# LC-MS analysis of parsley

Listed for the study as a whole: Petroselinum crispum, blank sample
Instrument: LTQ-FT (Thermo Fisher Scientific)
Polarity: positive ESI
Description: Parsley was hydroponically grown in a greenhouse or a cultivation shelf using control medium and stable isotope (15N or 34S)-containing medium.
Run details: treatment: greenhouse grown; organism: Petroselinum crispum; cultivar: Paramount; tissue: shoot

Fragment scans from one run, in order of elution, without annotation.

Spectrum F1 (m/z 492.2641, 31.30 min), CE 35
* 313.1215 : 100%
* 345.0737 : 4%
* 363.1041 : 38%
* 474.5473 : 18%
* 475.2005 : 8%

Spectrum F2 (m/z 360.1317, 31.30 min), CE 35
* 135.0611 : 13%
* 179.0146 : 5%
* 180.8485 : 100%
* 198.1344 : 14%
* 214.1371 : 8%
* 237.9051 : 6%
* 239.2057 : 7%
* 279.1397 : 5%
* 284.2258 : 11%
* 314.2169 : 15%
* 316.3129 : 10%
* 324.2073 : 9%
* 324.9489 : 14%
* 332.3800 : 6%
* 342.1871 : 98%
* 343.1433 : 11%
* 351.1742 : 19%
* 352.0307 : 11%

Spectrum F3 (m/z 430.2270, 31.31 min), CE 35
* 160.0281 : 13%
* 163.0967 : 5%
* 235.1127 : 3%
* 236.9545 : 3%
* 268.1660 : 4%
* 319.8854 : 7%
* 320.8382 : 68%
* 338.1400 : 7%
* 338.9326 : 100%
* 384.0827 : 4%
* 412.2083 : 27%
* 413.0689 : 4%

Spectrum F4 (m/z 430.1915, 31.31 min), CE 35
* 144.9932 : 5%
* 160.0618 : 15%
* 162.9805 : 10%
* 235.1480 : 4%
* 236.9658 : 5%
* 268.1937 : 5%
* 302.9595 : 3%
* 320.7794 : 74%
* 337.6557 : 3%
* 338.2786 : 9%
* 338.9669 : 100%
* 384.0362 : 5%
* 412.0909 : 28%
* 413.0602 : 4%

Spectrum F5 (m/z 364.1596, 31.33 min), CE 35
* 120.8902 : 3%
* 130.9360 : 3%
* 167.0715 : 56%
* 201.0671 : 4%
* 202.0406 : 3%
* 243.0535 : 4%
* 283.1518 : 3%
* 300.2612 : 3%
* 301.3360 : 6%
* 316.3279 : 4%
* 318.0823 : 6%
* 328.0440 : 12%
* 332.1633 : 4%
* 346.2162 : 100%
* 355.3398 : 4%

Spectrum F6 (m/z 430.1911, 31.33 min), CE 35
* 160.0409 : 8%
* 162.8871 : 8%
* 236.7833 : 4%
* 302.7677 : 4%
* 320.2005 : 18%
* 320.9704 : 59%
* 338.7345 : 100%
* 394.7951 : 3%
* 412.2807 : 21%

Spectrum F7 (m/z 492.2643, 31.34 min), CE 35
* 313.1825 : 100%
* 345.2044 : 3%
* 363.0928 : 30%
* 474.2654 : 12%
* 475.0869 : 16%

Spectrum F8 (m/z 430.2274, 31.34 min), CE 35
* 160.0628 : 6%
* 162.9331 : 7%
* 236.9153 : 4%
* 302.8788 : 7%
* 320.2870 : 21%
* 321.0092 : 50%
* 338.8004 : 100%
* 412.2076 : 14%

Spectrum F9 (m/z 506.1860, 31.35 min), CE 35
* 146.9091 : 69%
* 148.0526 : 41%
* 165.0137 : 73%
* 166.0812 : 30%
* 309.1868 : 38%
* 310.0873 : 55%
* 313.2235 : 7%
* 324.8700 : 24%
* 326.3581 : 46%
* 327.3767 : 100%
* 331.1481 : 9%
* 345.2051 : 14%
* 359.7774 : 12%
* 389.2473 : 19%
* 463.3444 : 6%
* 489.1700 : 49%
* 490.2419 : 10%
* 495.7415 : 9%

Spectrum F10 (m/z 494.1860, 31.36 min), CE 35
* 144.9525 : 10%
* 158.9026 : 5%
* 162.9213 : 28%
* 186.9713 : 11%
* 204.9848 : 16%
* 229.0124 : 7%
* 247.0457 : 15%
* 265.0534 : 20%
* 278.9459 : 8%
* 300.8901 : 29%
* 302.8862 : 10%
* 313.3164 : 5%
* 314.1756 : 11%
* 318.0552 : 6%
* 320.1461 : 22%
* 320.8455 : 100%
* 338.3390 : 10%
* 338.9670 : 67%

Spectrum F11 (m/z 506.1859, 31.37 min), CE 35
* 146.9928 : 64%
* 162.9636 : 4%
* 164.9325 : 100%
* 308.3659 : 17%
* 309.0403 : 61%
* 313.2063 : 6%
* 324.9240 : 27%
* 325.9118 : 7%
* 326.7379 : 70%
* 344.1587 : 16%
* 487.2878 : 3%
* 488.3299 : 15%

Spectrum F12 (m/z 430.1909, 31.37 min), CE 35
* 144.9202 : 3%
* 160.0594 : 6%
* 236.7901 : 6%
* 302.8530 : 6%
* 319.8887 : 5%
* 320.7504 : 74%
* 338.2725 : 22%
* 338.8948 : 100%
* 412.3589 : 21%

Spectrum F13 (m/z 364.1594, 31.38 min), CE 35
* 120.9289 : 5%
* 131.0108 : 3%
* 139.0602 : 3%
* 166.9856 : 61%
* 185.0396 : 8%
* 202.1646 : 6%
* 217.7686 : 3%
* 313.1163 : 3%
* 320.1186 : 5%
* 321.0429 : 6%
* 328.1785 : 15%
* 346.0826 : 100%

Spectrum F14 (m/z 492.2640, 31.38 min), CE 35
* 313.2054 : 100%
* 327.2238 : 5%
* 345.1438 : 4%
* 363.0080 : 35%
* 417.1781 : 4%
* 474.0977 : 9%
* 474.8581 : 21%

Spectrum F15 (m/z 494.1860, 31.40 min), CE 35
* 145.0207 : 11%
* 158.9543 : 6%
* 162.8076 : 28%
* 187.0225 : 12%
* 204.9506 : 19%
* 229.0663 : 11%
* 247.1062 : 19%
* 265.1380 : 19%
* 278.9846 : 11%
* 301.0806 : 27%
* 302.8296 : 10%
* 314.1523 : 9%
* 320.2590 : 32%
* 320.8599 : 100%
* 338.7740 : 87%
* 355.9883 : 6%
* 475.9695 : 9%
* 476.9193 : 6%

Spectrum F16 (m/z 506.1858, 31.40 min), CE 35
* 146.9590 : 71%
* 164.9859 : 100%
* 263.1797 : 3%
* 270.8193 : 3%
* 308.3403 : 16%
* 309.0505 : 59%
* 313.2262 : 13%
* 325.1039 : 34%
* 325.9107 : 9%
* 326.7623 : 93%
* 344.2028 : 23%
* 377.1585 : 6%
* 470.1684 : 4%
* 487.3294 : 4%
* 488.2923 : 22%

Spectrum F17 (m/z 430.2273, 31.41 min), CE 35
* 162.9128 : 7%
* 302.8589 : 4%
* 320.2226 : 15%
* 320.8889 : 56%
* 338.8085 : 100%
* 412.2734 : 11%

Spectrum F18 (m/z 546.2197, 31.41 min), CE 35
* 239.1452 : 8%
* 384.1559 : 100%

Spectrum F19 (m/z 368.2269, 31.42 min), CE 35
* 170.9301 : 16%
* 188.8630 : 45%
* 205.9523 : 36%
* 235.0165 : 11%
* 248.9131 : 68%
* 268.3080 : 12%
* 277.1523 : 11%
* 288.2008 : 21%
* 296.8362 : 14%
* 306.3095 : 19%
* 310.1065 : 15%
* 314.8569 : 100%
* 322.2987 : 25%
* 324.1700 : 34%
* 327.3381 : 15%
* 332.2386 : 27%
* 350.2179 : 99%
* 351.1301 : 24%

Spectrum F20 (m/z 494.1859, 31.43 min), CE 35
* 144.9905 : 9%
* 159.0485 : 6%
* 163.0101 : 21%
* 187.0583 : 11%
* 205.0293 : 16%
* 229.0665 : 9%
* 247.0203 : 12%
* 264.9884 : 17%
* 278.9927 : 8%
* 300.9655 : 30%
* 302.8692 : 10%
* 314.1788 : 6%
* 318.0574 : 6%
* 320.0573 : 16%
* 320.8124 : 100%
* 338.7918 : 72%
* 476.1317 : 5%
* 476.7776 : 7%

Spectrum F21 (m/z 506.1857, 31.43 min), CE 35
* 146.9814 : 63%
* 165.0258 : 100%
* 205.1959 : 3%
* 309.1488 : 56%
* 313.2547 : 21%
* 324.2870 : 4%
* 324.9848 : 23%
* 344.1364 : 22%
* 359.1685 : 6%
* 374.2522 : 13%
* 377.1010 : 4%
* 444.4519 : 3%
* 470.3606 : 7%
* 471.1214 : 5%
* 474.2634 : 5%
* 487.2848 : 9%
* 488.4597 : 53%
* 497.1017 : 6%

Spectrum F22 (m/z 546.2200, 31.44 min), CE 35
* 239.1050 : 8%
* 384.1918 : 100%

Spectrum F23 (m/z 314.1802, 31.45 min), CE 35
* 116.9607 : 3%
* 134.9943 : 100%
* 283.0524 : 17%
* 286.2986 : 12%
* 296.3627 : 38%
* 297.0628 : 12%

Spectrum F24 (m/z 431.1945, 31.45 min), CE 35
* 145.9956 : 5%
* 159.9623 : 6%
* 163.0661 : 12%
* 269.1447 : 15%
* 274.8528 : 6%
* 298.1819 : 7%
* 302.0921 : 40%
* 303.0366 : 7%
* 320.7180 : 36%
* 321.7253 : 69%
* 326.1384 : 8%
* 338.8791 : 63%
* 339.9226 : 100%
* 349.9676 : 6%
* 356.3519 : 6%
* 385.0266 : 49%
* 413.2221 : 55%
* 413.9782 : 18%

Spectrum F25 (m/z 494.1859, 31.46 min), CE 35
* 162.8497 : 26%
* 163.9595 : 9%
* 187.1288 : 12%
* 205.0296 : 12%
* 206.0480 : 13%
* 230.1778 : 14%
* 248.1581 : 16%
* 266.1954 : 19%
* 298.0331 : 10%
* 300.9937 : 27%
* 302.0388 : 30%
* 320.2172 : 13%
* 320.8903 : 73%
* 321.9637 : 100%
* 338.3227 : 12%
* 338.9836 : 51%
* 339.9728 : 63%
* 477.4167 : 20%

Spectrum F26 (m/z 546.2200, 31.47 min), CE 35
* 239.2309 : 9%
* 384.1787 : 100%

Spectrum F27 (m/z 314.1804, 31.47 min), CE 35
* 134.9468 : 100%
* 255.1020 : 4%
* 269.1528 : 4%
* 283.0931 : 17%
* 296.0152 : 26%

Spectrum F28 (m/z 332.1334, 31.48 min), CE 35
* 145.0431 : 5%
* 151.9988 : 4%
* 153.0340 : 9%
* 162.9612 : 7%
* 170.0284 : 30%
* 180.0002 : 68%
* 193.0963 : 3%
* 218.9570 : 100%
* 231.1558 : 3%
* 243.1055 : 3%
* 261.0743 : 46%
* 279.0629 : 55%
* 286.0859 : 10%
* 297.0594 : 5%
* 313.2224 : 19%
* 314.1233 : 20%
* 315.0333 : 11%

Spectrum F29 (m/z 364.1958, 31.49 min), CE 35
* 120.9518 : 4%
* 147.1158 : 6%
* 166.9875 : 28%
* 179.0861 : 3%
* 185.0152 : 14%
* 202.1768 : 4%
* 228.8937 : 4%
* 274.1918 : 4%
* 278.8089 : 5%
* 283.2184 : 8%
* 290.0430 : 3%
* 298.2842 : 3%
* 302.1601 : 6%
* 314.7096 : 4%
* 318.3126 : 5%
* 328.0298 : 12%
* 346.1042 : 100%
* 347.1395 : 27%

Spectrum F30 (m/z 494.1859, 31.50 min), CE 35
* 162.9542 : 26%
* 163.8874 : 10%
* 206.0016 : 14%
* 230.1311 : 15%
* 247.1983 : 14%
* 248.0797 : 22%
* 266.0406 : 19%
* 300.9592 : 18%
* 301.8988 : 22%
* 318.9686 : 12%
* 320.2834 : 23%
* 320.8922 : 86%
* 321.8933 : 100%
* 338.2524 : 9%
* 338.9255 : 64%
* 339.9532 : 64%
* 477.1063 : 19%
* 477.9593 : 9%

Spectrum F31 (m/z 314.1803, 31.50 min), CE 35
* 135.0217 : 100%
* 283.2163 : 7%
* 295.2388 : 4%
* 295.8734 : 3%

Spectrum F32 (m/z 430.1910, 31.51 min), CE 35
* 160.0002 : 5%
* 160.9106 : 3%
* 251.1819 : 3%
* 269.1709 : 6%
* 298.1344 : 9%
* 302.1000 : 27%
* 321.1113 : 42%
* 321.9538 : 47%
* 325.9496 : 5%
* 338.8465 : 31%
* 339.8693 : 100%
* 343.1540 : 5%
* 349.1681 : 3%
* 356.1427 : 7%
* 364.8274 : 5%
* 385.0746 : 47%
* 413.1031 : 48%
* 414.1378 : 4%

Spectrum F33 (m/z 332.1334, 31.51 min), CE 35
* 145.0302 : 6%
* 151.9288 : 7%
* 152.9791 : 12%
* 162.1262 : 4%
* 162.9758 : 7%
* 170.0282 : 36%
* 180.0602 : 82%
* 193.0399 : 5%
* 215.0210 : 4%
* 219.0325 : 100%
* 230.8958 : 4%
* 243.1614 : 6%
* 261.0301 : 51%
* 278.9554 : 72%
* 286.0165 : 10%
* 313.1388 : 14%
* 314.0826 : 20%
* 314.8026 : 15%

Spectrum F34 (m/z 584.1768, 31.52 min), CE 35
* 325.1635 : 8%
* 439.1608 : 44%
* 454.1901 : 6%
* 497.2469 : 38%
* 506.2745 : 89%
* 540.2497 : 100%
* 566.1114 : 3%

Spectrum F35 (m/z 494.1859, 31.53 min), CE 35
* 144.8459 : 9%
* 162.9219 : 25%
* 163.9847 : 10%
* 187.0609 : 11%
* 205.9822 : 13%
* 229.0787 : 10%
* 230.0761 : 17%
* 248.0527 : 11%
* 265.9480 : 21%
* 280.2120 : 13%
* 300.9385 : 16%
* 301.8853 : 30%
* 320.2273 : 12%
* 320.8778 : 75%
* 321.9540 : 100%
* 338.7982 : 58%
* 339.9268 : 64%
* 477.2961 : 21%

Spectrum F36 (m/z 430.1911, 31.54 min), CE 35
* 160.0334 : 5%
* 161.0719 : 7%
* 163.0318 : 10%
* 269.2800 : 5%
* 302.1281 : 34%
* 320.8374 : 45%
* 321.8643 : 69%
* 326.2997 : 4%
* 339.0540 : 84%
* 339.9886 : 100%
* 356.2221 : 5%
* 357.2700 : 6%
* 372.9547 : 5%
* 385.0385 : 71%
* 400.9618 : 6%
* 412.3576 : 5%
* 413.2238 : 44%
* 422.0649 : 4%

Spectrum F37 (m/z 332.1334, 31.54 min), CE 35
* 145.0233 : 8%
* 152.0205 : 8%
* 152.9855 : 11%
* 162.9657 : 6%
* 169.8947 : 40%
* 172.9442 : 4%
* 179.9973 : 82%
* 193.0611 : 7%
* 200.8932 : 4%
* 218.9825 : 100%
* 231.0183 : 4%
* 261.0804 : 47%
* 278.9620 : 68%
* 286.1680 : 7%
* 296.8532 : 5%
* 313.3828 : 14%
* 314.2532 : 18%
* 315.0236 : 12%

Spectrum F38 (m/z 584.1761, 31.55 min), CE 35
* 325.1198 : 12%
* 439.2122 : 41%
* 454.1536 : 6%
* 497.2911 : 38%
* 506.2822 : 86%
* 540.3268 : 100%
* 566.2557 : 3%

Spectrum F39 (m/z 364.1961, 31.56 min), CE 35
* 149.1059 : 5%
* 167.0183 : 28%
* 185.0251 : 31%
* 201.0672 : 6%
* 202.0766 : 12%
* 275.1768 : 5%
* 282.2843 : 4%
* 299.7211 : 8%
* 305.3067 : 5%
* 311.2208 : 5%
* 318.1843 : 4%
* 319.1186 : 5%
* 320.1073 : 6%
* 328.1149 : 22%
* 336.3036 : 4%
* 345.2515 : 5%
* 346.1587 : 100%
* 347.0862 : 52%

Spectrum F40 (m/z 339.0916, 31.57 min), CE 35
* 159.0497 : 33%
* 162.9911 : 29%
* 176.9907 : 24%
* 183.0599 : 5%
* 199.8154 : 4%
* 263.9659 : 7%
* 278.0533 : 10%
* 284.7662 : 5%
* 295.2333 : 14%
* 297.2290 : 7%
* 302.0748 : 4%
* 303.1647 : 31%
* 306.0391 : 8%
* 311.2122 : 8%
* 320.3094 : 68%
* 321.1663 : 100%
* 322.0834 : 5%
* 325.3358 : 5%

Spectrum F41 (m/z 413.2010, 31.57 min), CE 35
* 218.9603 : 12%
* 234.9799 : 7%
* 251.1668 : 28%
* 257.2488 : 8%
* 262.0642 : 14%
* 292.2335 : 9%
* 294.0072 : 8%
* 294.9852 : 7%
* 305.1197 : 10%
* 338.0084 : 9%
* 340.8780 : 10%
* 346.9964 : 11%
* 351.2008 : 7%
* 367.0578 : 15%
* 369.6851 : 28%
* 377.1501 : 8%
* 395.1465 : 100%
* 403.9494 : 17%

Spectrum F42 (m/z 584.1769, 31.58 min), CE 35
* 325.1814 : 12%
* 439.2617 : 41%
* 454.1929 : 7%
* 497.1788 : 36%
* 506.2549 : 83%
* 540.3028 : 100%
* 566.2198 : 3%

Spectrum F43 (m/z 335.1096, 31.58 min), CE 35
* 171.9873 : 4%
* 173.1141 : 3%
* 289.1176 : 6%
* 299.1226 : 9%
* 317.1199 : 100%
* 318.1973 : 5%

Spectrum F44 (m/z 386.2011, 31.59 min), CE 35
* 121.0879 : 44%
* 135.0499 : 6%
* 138.0533 : 12%
* 142.9871 : 7%
* 189.0784 : 9%
* 207.1080 : 16%
* 213.2350 : 7%
* 224.1642 : 46%
* 236.8296 : 6%
* 247.1781 : 7%
* 294.8209 : 37%
* 340.2495 : 14%
* 341.3765 : 9%
* 349.1290 : 6%
* 350.2692 : 8%
* 358.2049 : 10%
* 368.1515 : 100%
* 368.8704 : 57%

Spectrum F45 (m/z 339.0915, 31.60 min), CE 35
* 122.9124 : 3%
* 159.0475 : 19%
* 163.0146 : 13%
* 176.0038 : 6%
* 176.9982 : 10%
* 265.1538 : 4%
* 293.1537 : 6%
* 295.2335 : 7%
* 303.2077 : 6%
* 307.9060 : 3%
* 310.8087 : 5%
* 316.3826 : 4%
* 320.8694 : 100%
* 322.1720 : 4%

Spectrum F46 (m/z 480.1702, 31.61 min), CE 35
* 205.0254 : 7%
* 233.1082 : 6%
* 264.9880 : 9%
* 282.9054 : 28%
* 301.2688 : 11%
* 318.1651 : 13%
* 319.1544 : 13%
* 329.2863 : 10%
* 349.1390 : 16%
* 391.2331 : 6%
* 394.9144 : 12%
* 408.4196 : 8%
* 420.2180 : 10%
* 426.8724 : 13%
* 444.4516 : 100%
* 445.0688 : 19%
* 462.1036 : 86%
* 462.8878 : 13%

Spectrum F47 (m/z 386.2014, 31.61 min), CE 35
* 120.9859 : 66%
* 135.1181 : 19%
* 150.1212 : 13%
* 180.1721 : 10%
* 206.9491 : 27%
* 224.1462 : 90%
* 225.0401 : 9%
* 241.1497 : 20%
* 255.9549 : 11%
* 281.2587 : 9%
* 294.9142 : 50%
* 310.1768 : 15%
* 312.2816 : 10%
* 326.1543 : 12%
* 364.1740 : 10%
* 368.0607 : 100%
* 368.8046 : 62%
* 372.7787 : 9%

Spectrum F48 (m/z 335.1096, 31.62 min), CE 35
* 172.1477 : 4%
* 173.1298 : 4%
* 288.9892 : 5%
* 299.2057 : 6%
* 317.0580 : 100%
* 318.2261 : 4%

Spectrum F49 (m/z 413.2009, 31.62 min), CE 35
* 219.0156 : 10%
* 220.1390 : 14%
* 251.2756 : 37%
* 263.2072 : 5%
* 298.1223 : 9%
* 301.3082 : 17%
* 339.3244 : 11%
* 341.3525 : 6%
* 348.1651 : 19%
* 358.4189 : 6%
* 365.1701 : 12%
* 367.2180 : 11%
* 375.4025 : 8%
* 377.0733 : 27%
* 386.9828 : 17%
* 395.2327 : 100%
* 403.6639 : 30%
* 404.8741 : 8%

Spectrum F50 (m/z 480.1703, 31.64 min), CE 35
* 239.1970 : 7%
* 274.2114 : 9%
* 281.1600 : 12%
* 283.1891 : 10%
* 318.2766 : 10%
* 319.1263 : 8%
* 348.1872 : 8%
* 349.1307 : 25%
* 360.9742 : 7%
* 408.2801 : 33%
* 426.7289 : 25%
* 442.6893 : 10%
* 444.2966 : 100%
* 444.9464 : 45%
* 462.1182 : 71%
* 462.9812 : 8%
* 470.7796 : 10%
* 471.7528 : 18%

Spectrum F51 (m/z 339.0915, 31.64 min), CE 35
* 123.0967 : 8%
* 158.9956 : 31%
* 163.0837 : 18%
* 175.0610 : 5%
* 176.8317 : 17%
* 192.2382 : 5%
* 211.2053 : 4%
* 218.2763 : 5%
* 251.2831 : 4%
* 266.8856 : 4%
* 278.1588 : 29%
* 293.2877 : 12%
* 303.1479 : 8%
* 306.1904 : 6%
* 311.3245 : 8%
* 320.8483 : 100%
* 322.3914 : 4%
* 329.8238 : 10%

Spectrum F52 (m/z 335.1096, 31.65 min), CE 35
* 154.0143 : 3%
* 172.0831 : 5%
* 173.0813 : 5%
* 289.0712 : 6%
* 299.1738 : 5%
* 317.0262 : 100%
* 318.2339 : 4%

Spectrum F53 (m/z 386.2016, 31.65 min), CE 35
* 120.9779 : 76%
* 137.9974 : 30%
* 165.2045 : 35%
* 179.1513 : 36%
* 209.8965 : 49%
* 224.1447 : 100%
* 237.2226 : 30%
* 255.2408 : 27%
* 258.7651 : 48%
* 276.8314 : 22%
* 294.3026 : 34%
* 295.0222 : 97%
* 326.2166 : 50%
* 332.9755 : 29%
* 340.2100 : 53%
* 350.3552 : 40%
* 369.8387 : 22%
* 377.7034 : 24%

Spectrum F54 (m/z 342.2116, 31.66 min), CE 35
* 117.0532 : 3%
* 135.0366 : 100%
* 162.8525 : 8%
* 180.1177 : 6%
* 228.1859 : 3%
* 275.9142 : 3%
* 298.1051 : 9%
* 306.7617 : 6%
* 324.3079 : 37%
* 325.1216 : 5%

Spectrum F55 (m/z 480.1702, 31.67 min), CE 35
* 281.0973 : 10%
* 317.8347 : 17%
* 319.1305 : 15%
* 321.0664 : 10%
* 349.2248 : 20%
* 350.9458 : 15%
* 377.3477 : 11%
* 389.2335 : 8%
* 404.3636 : 11%
* 407.1568 : 12%
* 408.1701 : 25%
* 409.3549 : 10%
* 426.6756 : 28%
* 444.1600 : 62%
* 444.8528 : 100%
* 452.9995 : 9%
* 462.1856 : 99%
* 463.3197 : 12%

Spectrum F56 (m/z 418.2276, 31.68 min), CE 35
* 239.1379 : 100%
* 401.2465 : 6%
* 408.9732 : 3%

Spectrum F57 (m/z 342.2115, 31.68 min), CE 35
* 116.9727 : 4%
* 135.0454 : 100%
* 180.0019 : 11%
* 296.2648 : 4%
* 298.1091 : 12%
* 306.9183 : 4%
* 314.3122 : 9%
* 324.1212 : 26%
* 324.9905 : 8%
* 333.2841 : 9%

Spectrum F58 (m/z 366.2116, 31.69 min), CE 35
* 186.9165 : 32%
* 189.0269 : 13%
* 204.1798 : 37%
* 227.0504 : 13%
* 234.9868 : 7%
* 236.9359 : 9%
* 277.8068 : 25%
* 300.2591 : 7%
* 302.2617 : 13%
* 313.0321 : 9%
* 319.3300 : 10%
* 319.9470 : 9%
* 320.7534 : 7%
* 330.3146 : 19%
* 348.0310 : 100%
* 349.1187 : 24%
* 351.0421 : 8%
* 357.1349 : 23%

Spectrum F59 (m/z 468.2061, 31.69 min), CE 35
* 173.9038 : 26%
* 287.2043 : 10%
* 295.0891 : 11%
* 303.9268 : 24%
* 305.7866 : 60%
* 314.2585 : 11%
* 332.3791 : 12%
* 336.0068 : 39%
* 352.1901 : 10%
* 365.2253 : 31%
* 365.9016 : 10%
* 378.7185 : 11%
* 393.2410 : 31%
* 414.4177 : 18%
* 415.1231 : 9%
* 416.8854 : 9%
* 432.2718 : 27%
* 450.0678 : 100%

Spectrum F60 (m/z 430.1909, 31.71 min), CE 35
* 144.9779 : 3%
* 163.0409 : 7%
* 236.8251 : 5%
* 303.0543 : 4%
* 320.1962 : 12%
* 320.8805 : 71%
* 338.2150 : 16%
* 338.9098 : 100%
* 412.3661 : 7%
* 413.0157 : 4%

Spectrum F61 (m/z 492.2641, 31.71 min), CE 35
* 313.2359 : 100%
* 327.1783 : 9%
* 345.0909 : 8%
* 363.0042 : 24%
* 474.2375 : 21%
* 474.9635 : 14%

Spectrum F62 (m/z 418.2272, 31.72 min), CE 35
* 239.1557 : 100%
* 400.1514 : 8%
* 400.7932 : 18%

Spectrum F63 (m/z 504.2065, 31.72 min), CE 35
* 152.0403 : 6%
* 170.0661 : 13%
* 450.2230 : 3%
* 468.2216 : 13%
* 486.2160 : 100%

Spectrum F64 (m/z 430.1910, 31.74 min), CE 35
* 162.9499 : 7%
* 236.9314 : 4%
* 302.8109 : 4%
* 320.2350 : 15%
* 320.8675 : 57%
* 338.7858 : 100%

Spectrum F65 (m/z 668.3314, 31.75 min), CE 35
* 327.1246 : 100%

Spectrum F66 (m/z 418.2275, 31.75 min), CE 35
* 239.1733 : 100%
* 400.1683 : 8%
* 400.8387 : 16%

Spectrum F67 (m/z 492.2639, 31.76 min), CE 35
* 313.2206 : 100%
* 327.1842 : 10%
* 345.1479 : 15%
* 345.9947 : 3%
* 363.1068 : 42%
* 473.9792 : 26%
* 474.9532 : 20%

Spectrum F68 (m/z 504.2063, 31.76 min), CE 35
* 152.0106 : 8%
* 170.0274 : 13%
* 450.2447 : 3%
* 468.2226 : 12%
* 486.2634 : 100%

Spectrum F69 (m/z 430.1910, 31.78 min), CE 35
* 162.8795 : 8%
* 236.9594 : 4%
* 302.9438 : 5%
* 320.2982 : 12%
* 320.9093 : 55%
* 338.8152 : 100%
* 412.7299 : 7%

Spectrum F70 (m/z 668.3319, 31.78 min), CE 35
* 327.1622 : 100%

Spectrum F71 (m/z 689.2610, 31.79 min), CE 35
* 457.8123 : 3%
* 504.5702 : 3%
* 513.0576 : 3%
* 527.2785 : 100%
* 528.2806 : 8%
* 568.1313 : 4%
* 569.1326 : 5%
* 570.4649 : 3%
* 584.1778 : 3%
* 617.7540 : 3%

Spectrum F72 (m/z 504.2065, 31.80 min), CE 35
* 151.9654 : 7%
* 170.0482 : 17%
* 450.2511 : 6%
* 468.1352 : 15%
* 486.2500 : 100%

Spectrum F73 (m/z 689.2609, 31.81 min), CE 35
* 485.2227 : 3%
* 526.5956 : 4%
* 527.2938 : 100%
* 528.4127 : 5%
* 654.6148 : 4%
* 676.1525 : 4%

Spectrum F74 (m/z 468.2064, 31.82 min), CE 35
* 148.9230 : 13%
* 249.0289 : 21%
* 252.1432 : 26%
* 288.0559 : 50%
* 299.0486 : 22%
* 305.1172 : 19%
* 306.1889 : 13%
* 336.2486 : 12%
* 338.1760 : 9%
* 358.3215 : 15%
* 365.7591 : 16%
* 379.1198 : 25%
* 397.2771 : 24%
* 414.7643 : 35%
* 423.2461 : 19%
* 432.4777 : 18%
* 436.4177 : 17%
* 450.3253 : 100%
